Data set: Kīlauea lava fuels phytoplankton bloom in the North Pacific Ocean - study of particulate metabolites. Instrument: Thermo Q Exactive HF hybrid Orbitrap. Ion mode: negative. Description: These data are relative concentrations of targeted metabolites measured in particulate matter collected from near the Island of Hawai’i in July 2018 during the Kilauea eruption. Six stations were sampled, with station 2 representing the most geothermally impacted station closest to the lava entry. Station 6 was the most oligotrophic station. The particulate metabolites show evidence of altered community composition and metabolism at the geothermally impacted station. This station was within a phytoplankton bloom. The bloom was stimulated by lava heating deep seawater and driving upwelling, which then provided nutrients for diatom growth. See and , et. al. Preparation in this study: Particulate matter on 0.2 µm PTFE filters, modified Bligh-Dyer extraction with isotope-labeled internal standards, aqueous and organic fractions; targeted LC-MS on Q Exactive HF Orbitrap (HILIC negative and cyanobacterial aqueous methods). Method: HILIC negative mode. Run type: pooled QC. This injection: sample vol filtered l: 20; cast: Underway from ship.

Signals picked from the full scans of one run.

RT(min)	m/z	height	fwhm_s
3.50	61.0270	2.0e5	24
3.50	184.0069	9.2e4	10
3.52	129.0912	8.8e4	24
3.52	85.9984	8.2e4	31
3.52	89.0233	7.6e4	7
3.52	101.0233	7.0e4	6
3.52	78.9657	6.7e4	10
3.53	133.9908	1.5e5	13
3.55	196.9102	3.0e5	12
3.55	60.9670	2.9e5	21
3.55	214.0810	2.9e5	20
3.55	126.9041	1.5e5	10
3.55	160.9109	6.6e4	7
3.57	377.1429	1.8e5	124
3.57	109.0397	9.3e4	9
3.57	158.9111	9.3e4	10
3.58	60.9735	1.2e5	4
3.58	61.0101	1.1e5	24
3.58	265.1483	8.9e4	9
3.58	117.0910	7.4e4	7
3.60	60.9568	2.0e5	31
3.60	232.9249	7.5e4	7
3.61	138.0188	1.4e5	169
3.61	227.7746	1.2e5	13
3.61	174.9541	9.8e4	13
3.61	201.1242	8.9e4	13
3.61	154.9923	7.9e4	8
3.61	426.8395	7.9e4	13
3.61	328.0169	7.2e4	13
3.61	281.2489	7.2e4	16
3.61	134.0463	6.8e4	16
3.61	206.1630	6.5e4	19
3.63	77.9685	1.1e5	101
3.63	125.8990	9.6e4	30
3.63	239.8714	8.0e4	7
3.63	428.8373	7.9e4	7
3.63	212.8725	7.0e4	12
3.63	268.0716	6.1e4	22
3.63	239.1066	5.6e4	7
3.64	117.0184	8.1e4	11
